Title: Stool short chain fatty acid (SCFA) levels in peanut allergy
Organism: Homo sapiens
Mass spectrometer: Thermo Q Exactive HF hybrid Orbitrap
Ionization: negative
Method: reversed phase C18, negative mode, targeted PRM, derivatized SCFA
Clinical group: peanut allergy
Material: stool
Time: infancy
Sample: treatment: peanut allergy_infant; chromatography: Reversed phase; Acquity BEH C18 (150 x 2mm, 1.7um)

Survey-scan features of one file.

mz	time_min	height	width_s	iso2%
221.0816	10.50	1.3e4	5	-
283.1553	10.50	6.6e3	4	-
219.8451	10.50	5.5e3	10	-
230.9087	10.50	5.5e3	5	-
447.1276	10.51	8.2e3	3	-
163.9405	10.51	6.5e3	20	-
171.0267	10.51	5.9e3	15	-
275.9062	10.51	6.2e3	29	-
200.9191	10.52	5.6e3	8	-
156.9244	10.52	6.8e3	19	-
329.0892	10.52	6.5e3	2	-
154.9896	10.52	5.9e3	15	-
345.9020	10.52	5.8e3	6	-
313.1755	10.53	6.6e3	12	-
248.8999	10.53	6.3e3	11	-
299.1289	10.53	1.2e4	3	-
257.1395	10.53	5.4e3	6	-
287.2230	10.53	1.0e4	4	-
363.8696	10.53	6.6e3	25	-
171.8312	10.54	9.2e3	5	-
290.8736	10.54	7.8e3	18	-
371.1900	10.54	2.5e4	4	-
349.1659	10.54	6.3e3	2	-
268.8686	10.55	6.8e3	29	-
393.1358	10.55	2.3e4	7	-
359.1714	10.56	1.2e4	4	-
257.1759	10.56	6.4e3	4	-
324.9427	10.56	6.2e3	37	-
437.8488	10.56	6.2e3	8	-
369.1379	10.56	2.8e4	5	-
297.0622	10.56	8.7e3	5	-
180.9294	10.56	6.6e3	5	-
468.8970	10.56	5.8e3	2	-
174.9141	10.57	1.0e4	5	-
156.8945	10.57	6.3e3	29	-
207.9757	10.57	5.7e3	2	-
235.8614	10.58	8.1e3	5	-
370.1413	10.58	6.5e3	3	-
449.1232	10.58	3.2e4	3	-
371.1068	10.58	2.3e4	3	-
439.0944	10.58	8.1e3	3	-
398.1258	10.58	7.7e3	3	-
413.0734	10.58	6.4e3	3	-
253.9036	10.58	5.8e3	27	-
385.9392	10.58	5.5e3	11	-
443.1063	10.59	1.2e4	3	-
369.1275	10.59	5.7e3	4	-
373.1037	10.59	5.4e3	3	-
339.9088	10.59	7.8e3	22	-
171.8313	10.60	1.2e4	7	-
325.0798	10.60	1.0e4	5	-
363.1930	10.60	8.5e3	3	-
310.1566	10.60	5.9e3	6	-
383.1318	10.60	5.6e3	2	-
215.1649	10.60	8.1e3	7	-
315.1549	10.61	1.0e4	2	-
357.1556	10.61	6.6e3	5	-
243.1237	10.61	6.6e3	28	-
337.1847	10.61	5.7e3	26	-
274.8857	10.63	6.3e3	7	-
254.9057	10.63	5.8e3	15	-
372.1759	10.63	2.1e4	4	-
369.1570	10.63	1.8e4	3	-
270.0887	10.63	1.5e4	3	-
218.9700	10.63	7.5e3	22	-
475.2682	10.63	6.7e3	2	-
267.1062	10.63	6.7e3	38	-
351.1240	10.64	2.4e4	3	-
305.1186	10.64	1.3e4	3	-
174.9141	10.64	1.1e4	6	-
341.0598	10.64	7.1e3	6	-
180.9292	10.64	7.0e3	6	-
395.1901	10.64	6.5e3	4	-
341.1605	10.64	5.5e3	2	-
285.0970	10.64	2.1e4	4	-
327.2177	10.64	6.2e3	5	-
368.0786	10.65	6.5e3	2	-
458.8621	10.65	5.8e3	4	-
370.1414	10.65	5.7e3	2	-
227.1287	10.65	2.8e4	5	-
495.3180	10.65	2.8e4	13	-
290.1975	10.65	1.0e4	8	-
419.0763	10.65	9.3e3	5	-
397.2234	10.66	1.5e4	3	-
315.0581	10.66	7.8e3	2	-
243.1601	10.66	2.2e4	4	-
456.1462	10.66	5.7e3	5	-
325.2920	10.67	9.9e3	2	-
235.8613	10.67	8.2e3	6	-
284.9248	10.67	6.3e3	8	-
325.0796	10.67	1.7e4	6	-
496.3214	10.67	9.5e3	11	-
351.2179	10.67	7.3e3	4	-
329.2334	10.68	7.3e3	7	-
160.9146	10.68	6.2e3	51	-
294.9150	10.68	6.0e3	18	-
207.9757	10.68	5.8e3	14	-
172.8295	10.69	6.4e3	4	-
380.9950	10.69	2.8e4	4	-
352.0918	10.69	2.4e4	3	-
339.1815	10.69	1.3e4	3	-
285.1014	10.69	1.3e4	2	-
371.1033	10.69	1.1e4	3	-
283.1553	10.69	7.9e3	5	-
409.1327	10.69	7.2e3	3	-
488.8291	10.69	6.5e3	7	-
379.1202	10.69	5.9e3	5	-
382.9928	10.69	2.2e4	3	-
166.0501	10.69	2.1e4	4	-
449.1197	10.69	1.9e4	3	-
181.9465	10.69	6.8e3	13	-
285.2073	10.69	6.3e3	12	-
323.9006	10.69	5.7e3	11	-
184.8951	10.69	5.4e3	9	-
330.1096	10.70	1.1e4	3	-
171.1019	10.70	5.9e3	2	-
443.1031	10.70	1.0e4	4	-
171.8311	10.70	9.3e3	3	-
402.0403	10.70	7.7e3	3	-
261.1889	10.71	3.2e4	3	-
265.1811	10.71	1.8e4	3	-
377.1585	10.71	1.3e4	3	-
235.9904	10.71	9.1e3	9	-
312.1360	10.71	9.0e3	8	-
310.1744	10.71	1.6e4	3	-
430.9286	10.71	6.8e3	23	-
154.9896	10.72	6.0e3	10	-
219.8452	10.72	6.6e3	10	-
277.9066	10.72	6.3e3	7	-
382.8617	10.72	5.6e3	17	-
265.0308	10.72	5.6e3	4	-
225.1494	10.73	8.0e3	21	-
325.0816	10.73	1.9e4	5	-
248.8999	10.73	6.6e3	14	-
274.8858	10.73	6.6e3	6	-
357.1558	10.74	1.3e4	4	-
490.1251	10.75	7.6e3	3	-
454.1487	10.76	2.0e4	3	-
444.8914	10.76	6.5e3	15	-
282.9499	10.76	6.3e3	5	-
397.0905	10.76	2.1e4	2	-
325.2890	10.76	2.0e4	9	-
255.1512	10.76	1.8e4	3	-
171.8311	10.76	9.5e3	10	-
477.1545	10.76	7.1e3	15	-
152.0218	10.76	6.8e3	3	-
421.1727	10.76	5.8e3	5	-
257.1031	10.76	5.6e3	13	-
229.1444	10.76	1.4e4	7	-
239.1287	10.76	6.0e3	4	-
369.9059	10.76	5.7e3	7	-
174.9135	10.78	1.2e4	3	-
410.1703	10.78	7.6e3	14	-
317.8924	10.78	5.7e3	18	-
325.0779	10.78	1.9e4	3	-
235.8603	10.78	8.3e3	3	-
215.1649	10.78	8.1e3	5	-
335.1478	10.78	7.8e3	2	-
185.1177	10.78	7.1e3	14	-
287.2230	10.78	5.8e3	5	-
363.8696	10.78	5.8e3	6	-
286.0965	10.78	1.4e4	3	-
225.9154	10.78	5.7e3	2	-
199.0971	10.78	5.6e3	6	-
259.9094	10.79	5.6e3	3	-
190.8878	10.79	5.4e3	3	-
315.1813	10.79	7.8e3	4	-
313.1158	10.80	1.9e4	3	-
338.1977	10.80	5.7e3	2	-
312.8364	10.80	5.6e3	9	-
339.9088	10.80	6.0e3	9	-
425.1622	10.82	7.9e3	4	-
164.0457	10.82	6.1e3	4	-
329.2333	10.82	5.7e3	3	-
323.1505	10.82	1.4e4	4	-
174.9141	10.83	1.1e4	4	-
235.8614	10.83	8.0e3	4	-
325.0800	10.83	2.1e4	3	-
185.0061	10.83	6.1e3	12	-
217.9688	10.84	9.1e3	3	-
359.1709	10.84	5.4e3	3	-
390.1675	10.84	5.8e3	2	-
327.1445	10.85	1.2e4	3	-
482.2048	10.85	8.2e3	3	-
163.9405	10.85	6.2e3	8	-
288.9535	10.85	5.9e3	16	-
337.1847	10.85	5.9e3	8	-
225.9154	10.85	5.5e3	5	-
171.8308	10.86	8.9e3	5	-
244.9854	10.86	5.6e3	13	-
439.1651	10.86	5.5e3	4	-
323.1154	10.86	2.7e4	3	-
359.0919	10.86	1.5e4	3	-
361.0891	10.86	6.8e3	2	-
411.1654	10.86	5.6e3	2	-
386.1110	10.86	3.3e4	3	-
483.3332	10.86	2.9e4	2	-
172.8295	10.86	6.2e3	4	-
264.9094	10.86	5.7e3	23	-
449.1504	10.87	2.0e4	3	-
